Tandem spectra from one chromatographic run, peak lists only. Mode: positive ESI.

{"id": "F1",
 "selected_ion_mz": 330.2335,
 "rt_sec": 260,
 "m_z": [209.1201,150.0660,149.0614,125.0601,105.0353],
 "RelativeIntensity": [18,5,100,6,27]}

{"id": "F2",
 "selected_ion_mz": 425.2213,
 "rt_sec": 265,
 "m_z": [425.2221,423.2395,423.2043,270.1776,245.0694,233.0797,227.1297,215.0280,213.1482,209.0790,207.1409,180.9923,179.0036,149.0586,125.0963,123.0830,107.0853,105.0352,97.0652],
 "RelativeIntensity": [100,31,27,6,6,11,12,8,31,13,6,9,5,6,6,5,6,8,7]}

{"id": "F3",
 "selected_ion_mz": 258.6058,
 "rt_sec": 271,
 "m_z": [233.0328,216.0281,215.0248,211.0306,197.0145,179.0037,164.0802,163.0768,160.9928,133.0180,106.0381,105.0350,95.0514],
 "RelativeIntensity": [4,7,72,6,47,26,5,39,12,4,11,100,6]}

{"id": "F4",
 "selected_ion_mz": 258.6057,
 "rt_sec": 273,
 "m_z": [233.0340,216.0295,215.0254,211.0293,197.0137,179.0032,164.0782,163.0774,160.9930,106.0385,105.0349],
 "RelativeIntensity": [4,6,62,5,37,23,7,38,11,12,100]}

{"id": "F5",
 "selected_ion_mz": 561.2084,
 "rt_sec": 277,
 "m_z": [515.2009,342.0965,341.0951,324.0881,323.1866,323.0847,321.1722,314.1018,313.0993,296.0929,295.0893,277.0795,261.1125,255.0560,215.0249,197.0146,179.0029,160.9922],
 "RelativeIntensity": [5,13,86,17,6,100,5,10,58,7,45,10,15,7,35,24,12,5]}

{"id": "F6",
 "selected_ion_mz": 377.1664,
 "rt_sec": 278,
 "m_z": [314.1012,313.0997,296.0925,295.0887,277.0768,259.1085,258.1042,233.0355,216.0289,215.0242,209.0687,206.0903,198.0188,197.0850,197.0140,191.0611,179.0032,160.9926,145.0705,105.0351],
 "RelativeIntensity": [5,27,5,50,6,6,100,5,4,60,13,11,4,21,42,8,26,8,5,19]}

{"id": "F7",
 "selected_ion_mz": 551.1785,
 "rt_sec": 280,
 "m_z": [549.3074,548.2989,443.1989,435.2483,387.2102,338.1107,337.1057,333.0623,332.0677,331.0645,317.1747,315.1568,315.1374,313.1531,313.0994,311.1533,310.2090,309.2074,301.1002,296.0914,295.2245,295.0884,278.2213,277.2159,263.0834,261.1111,239.1326,221.1196,215.0239,197.0183,179.0037,164.0805,163.0770,117.0908,105.0319],
 "RelativeIntensity": [29,9,18,8,14,9,7,11,8,50,7,8,6,7,54,5,5,5,7,8,5,38,5,11,8,20,30,5,18,11,9,8,100,11,14]}

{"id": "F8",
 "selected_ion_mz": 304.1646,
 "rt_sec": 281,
 "m_z": [295.0862,288.1240,287.1186,271.1259,270.1138,269.1089,257.1100,253.1138,251.0953,247.0865,243.0815,239.1004,231.0923,229.0790,225.0816,216.0249,215.0252,213.0831,209.0712,197.0157,195.0375,191.0611,179.0027,173.0401,160.9929,145.1052,105.0347,99.0792,83.0881],
 "RelativeIntensity": [11,14,82,8,12,71,6,7,19,16,5,9,31,8,7,5,100,11,12,56,5,13,38,6,17,6,31,5,6]}

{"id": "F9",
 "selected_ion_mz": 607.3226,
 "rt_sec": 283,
 "m_z": [605.3204,389.2144,388.2148,387.2104,371.1893,370.2071,369.1995,367.2116,367.1467,366.1414,365.1421,353.2291,351.1882,333.1796,287.1187,269.1095,262.1163,261.1115,247.0871],
 "RelativeIntensity": [4,5,19,100,4,13,69,8,10,17,21,5,16,4,8,6,6,15,7]}

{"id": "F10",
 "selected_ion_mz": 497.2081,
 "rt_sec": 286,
 "m_z": [497.2047,438.1871,437.1833,377.1612,317.1392,262.1150,261.1121,260.0992,259.0965,175.1148,117.0707],
 "RelativeIntensity": [21,6,17,11,7,14,100,13,94,6,6]}

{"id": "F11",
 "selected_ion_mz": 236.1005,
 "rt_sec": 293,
 "m_z": [228.0619,227.0603,217.0757,209.0477,207.0571,201.0419,199.0625,197.0504,197.0110,193.0378,189.0425,171.0338,167.0237,165.0221,163.0758,153.0236,131.0016,105.0354],
 "RelativeIntensity": [5,44,6,10,6,8,6,6,7,6,27,22,5,5,18,9,5,100]}

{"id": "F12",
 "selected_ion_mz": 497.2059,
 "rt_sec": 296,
 "m_z": [497.2046,495.3026,495.2623,438.1899,437.1832,377.1608,318.1395,317.1370,285.0712,262.1153,261.1106,259.0926,235.1351,233.0836,215.0242,193.1237,175.1117,157.1013,133.0987],
 "RelativeIntensity": [37,5,7,12,32,22,4,8,6,12,100,5,10,5,6,5,13,7,4]}

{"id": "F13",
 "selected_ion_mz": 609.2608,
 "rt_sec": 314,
 "m_z": [609.2581,607.3610,607.2444,606.3477,551.2433,550.2371,549.2344,491.2222,490.2270,489.2135,429.1936,387.2167,373.1994,370.1553,369.1701,353.1053,347.1902,337.1104,309.1455,293.1778,287.1639,281.1314,261.1092,228.1472,227.1456,189.1131,183.1131,169.1020,157.0987,147.0799,143.0883],
 "RelativeIntensity": [100,8,3,4,4,16,64,3,4,26,14,3,3,3,7,4,3,12,4,5,3,3,7,3,20,3,3,6,4,3,7]}

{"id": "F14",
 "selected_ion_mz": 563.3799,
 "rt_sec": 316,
 "m_z": [563.3804,561.3466,447.2817,409.2651,401.2152,393.1871,387.2085,383.2108,373.1971,369.1960,363.2133,355.1704,354.1070,353.2357,353.1912,353.1642,353.1029,351.1923,339.1213,337.1068,325.1714,323.1867,261.1101,233.0815,227.1299,213.1123,205.1208,201.1282,199.0962,189.1165,175.0955,161.0965,157.0865,149.0613,143.0860,131.0850],
 "RelativeIntensity": [100,12,2,1,2,1,1,1,2,3,2,1,3,2,2,1,9,2,1,4,1,2,4,2,3,4,1,2,2,1,2,1,2,1,2,2]}

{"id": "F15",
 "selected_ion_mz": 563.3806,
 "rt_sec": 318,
 "m_z": [563.3807,561.3424,507.2723,447.2690,415.2344,397.2218,387.2066,373.1899,369.1960,365.1939,353.1024,351.1882,337.1042,323.1822,286.0926,261.1523,261.1098,251.1275,245.1425,233.0758,227.1299,213.1145,201.1294,189.1134,173.0997,153.0897,125.0974,105.0719],
 "RelativeIntensity": [100,9,1,1,1,1,1,1,2,1,3,1,4,2,1,1,3,1,1,1,6,1,2,2,1,1,1,1]}

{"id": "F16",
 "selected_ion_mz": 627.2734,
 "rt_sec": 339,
 "m_z": [627.2742,625.3259,625.2520,625.0398,624.4392,624.3121,624.0411,623.0303,542.0220,471.1972,457.1782,453.1808,440.1716,439.1652,407.0642,337.1077,301.0993,263.0804,249.0674,245.0693,227.1301,214.1171,213.1133],
 "RelativeIntensity": [58,13,7,16,5,7,100,7,8,8,23,11,9,30,6,6,6,9,4,6,17,5,13]}

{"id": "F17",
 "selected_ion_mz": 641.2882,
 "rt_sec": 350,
 "m_z": [641.2872,639.3453,639.2755,638.4040,638.3242,472.1957,471.2534,471.1929,471.1450,457.1816,454.1877,453.1815,439.1609,416.1670,415.1676,397.1566,353.1998,337.1071,335.2206,301.0957,285.1000,263.0825,245.0690,228.1344,227.1294,227.0578,189.1122,153.0928,125.0969,105.0710],
 "RelativeIntensity": [100,13,6,6,5,9,4,38,7,4,18,88,4,7,10,6,4,8,4,7,4,31,10,11,57,6,4,4,8,4]}

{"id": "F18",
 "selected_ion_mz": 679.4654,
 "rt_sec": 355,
 "m_z": [679.4654,677.4403,381.1400,367.2047,367.1535,366.1413,365.2265,365.1373,363.1228,338.1088,337.1057,335.2199],
 "RelativeIntensity": [100,3,2,4,3,13,5,55,5,6,28,4]}

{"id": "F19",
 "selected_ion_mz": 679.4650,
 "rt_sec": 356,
 "m_z": [679.4651,677.4276,381.1322,367.2112,366.1410,365.2251,365.1381,363.1237,338.1088,337.1060,335.2219,335.1888],
 "RelativeIntensity": [100,3,3,7,12,3,45,2,5,28,3,2]}

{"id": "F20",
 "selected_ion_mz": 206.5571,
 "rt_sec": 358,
 "m_z": [197.0118,179.0015,168.9947,160.9912,150.9841,117.0010,106.0382,105.0352,95.0503,77.0396],
 "RelativeIntensity": [100,45,9,19,13,6,8,87,15,12]}

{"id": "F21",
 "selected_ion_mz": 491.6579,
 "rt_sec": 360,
 "m_z": [476.1124,475.1092,389.0930,371.0818,335.1001,334.0973,285.0658,267.0543,215.0236,197.0123,150.0634,149.0598,105.0340],
 "RelativeIntensity": [8,29,9,13,13,100,8,6,9,6,5,53,31]}

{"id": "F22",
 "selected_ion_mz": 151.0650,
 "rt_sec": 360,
 "m_z": [149.0597,106.0389,105.0358,95.0499,77.0400],
 "RelativeIntensity": [17,14,100,28,20]}

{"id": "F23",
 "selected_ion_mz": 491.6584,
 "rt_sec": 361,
 "m_z": [476.1118,475.1092,389.0927,371.0823,335.1001,334.0975,285.0653,267.0546,215.0232,197.0126,150.0632,149.0600,105.0342],
 "RelativeIntensity": [8,28,9,12,12,100,8,6,9,6,6,53,30]}

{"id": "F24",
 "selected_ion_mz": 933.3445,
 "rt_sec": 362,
 "m_z": [637.2387,621.2306,620.2316,619.2281,469.0506],
 "RelativeIntensity": [10,11,34,100,8]}

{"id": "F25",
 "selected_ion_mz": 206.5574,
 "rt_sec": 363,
 "m_z": [197.0117,179.0027,168.9958,160.9918,150.9841,105.0675,105.0353,95.0508,77.0372],
 "RelativeIntensity": [56,34,7,9,14,9,100,11,5]}

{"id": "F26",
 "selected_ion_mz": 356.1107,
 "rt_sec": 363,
 "m_z": [311.0825,215.0237,197.0133,179.0022,149.0598,119.0492,105.0343],
 "RelativeIntensity": [4,8,8,4,100,11,38]}

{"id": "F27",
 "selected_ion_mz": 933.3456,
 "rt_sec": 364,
 "m_z": [669.3353,637.2390,621.2291,620.2318,619.2283,469.0507],
 "RelativeIntensity": [7,10,11,36,100,8]}

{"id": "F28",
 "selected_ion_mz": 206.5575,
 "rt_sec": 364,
 "m_z": [198.0190,197.0123,196.9812,179.0023,168.9941,160.9913,150.9842,117.0020,105.0346,95.0504],
 "RelativeIntensity": [8,64,5,33,7,25,18,6,100,17]}

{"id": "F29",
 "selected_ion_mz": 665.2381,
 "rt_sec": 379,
 "m_z": [352.1239,351.1217,338.1089,337.1054],
 "RelativeIntensity": [21,100,12,63]}

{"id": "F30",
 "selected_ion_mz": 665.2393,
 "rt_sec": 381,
 "m_z": [352.1252,351.1212,338.1101,337.1056],
 "RelativeIntensity": [20,100,13,68]}

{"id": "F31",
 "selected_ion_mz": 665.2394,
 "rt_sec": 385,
 "m_z": [663.4301,352.1273,351.1212,345.1846,338.1087,337.1063],
 "RelativeIntensity": [40,17,100,7,11,72]}

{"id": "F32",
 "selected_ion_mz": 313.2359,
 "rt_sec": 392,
 "m_z": [313.2327,150.0633,149.0598,105.0343],
 "RelativeIntensity": [11,5,100,35]}

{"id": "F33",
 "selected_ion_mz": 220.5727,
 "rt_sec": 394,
 "m_z": [216.0237,215.0227,197.0118,180.0031,179.0017,168.9950,160.9920,150.9833,149.9867,106.0394,105.0339,95.0454],
 "RelativeIntensity": [5,100,68,5,38,11,22,21,6,5,85,4]}

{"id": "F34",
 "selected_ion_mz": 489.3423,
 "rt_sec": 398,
 "m_z": [489.3415,487.3209,487.2740,437.1973,427.1036,419.1791,227.1265,197.0077,105.0329],
 "RelativeIntensity": [100,10,8,5,5,5,4,4,4]}

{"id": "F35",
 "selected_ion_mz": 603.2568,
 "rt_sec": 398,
 "m_z": [367.1407,366.1411,365.1375,262.1124,261.1094],
 "RelativeIntensity": [4,24,100,17,86]}

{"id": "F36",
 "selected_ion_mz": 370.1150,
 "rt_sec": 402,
 "m_z": [357.0455,253.0167,209.0273,164.0797,163.0751,106.0372,105.0336],
 "RelativeIntensity": [4,10,5,6,47,5,100]}

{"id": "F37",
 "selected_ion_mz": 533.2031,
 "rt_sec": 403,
 "m_z": [522.1531,521.1504,505.1441,504.1435,503.1395,400.1158,399.1127,381.1020,363.1317,362.1277,301.1095,215.0228,197.0118,164.0787,163.0754,149.0592,106.0373,105.0338],
 "RelativeIntensity": [9,34,6,30,92,11,42,12,15,100,32,12,8,10,85,4,6,71]}

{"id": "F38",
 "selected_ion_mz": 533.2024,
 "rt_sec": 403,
 "m_z": [522.1523,521.1500,505.1462,504.1429,503.1390,400.1163,399.1128,381.1020,363.1312,362.1280,301.1093,295.0848,240.0898,215.0220,209.0645,197.0124,179.0016,164.0781,163.0750,149.0591,106.0373,105.0339],
 "RelativeIntensity": [10,35,7,30,97,14,58,15,12,99,34,4,5,15,4,10,6,11,100,4,7,84]}

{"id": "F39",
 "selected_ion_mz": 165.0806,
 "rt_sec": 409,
 "m_z": [106.0378,105.0355,95.0495,77.0399],
 "RelativeIntensity": [14,100,27,18]}

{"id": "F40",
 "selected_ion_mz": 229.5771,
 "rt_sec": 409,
 "m_z": [216.0261,215.0222,198.0133,197.0124,179.0017,160.9913,105.0345,95.0489,77.0401],
 "RelativeIntensity": [8,100,5,69,41,15,60,10,4]}

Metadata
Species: Homo sapiens
Mass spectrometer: maXis
Preparation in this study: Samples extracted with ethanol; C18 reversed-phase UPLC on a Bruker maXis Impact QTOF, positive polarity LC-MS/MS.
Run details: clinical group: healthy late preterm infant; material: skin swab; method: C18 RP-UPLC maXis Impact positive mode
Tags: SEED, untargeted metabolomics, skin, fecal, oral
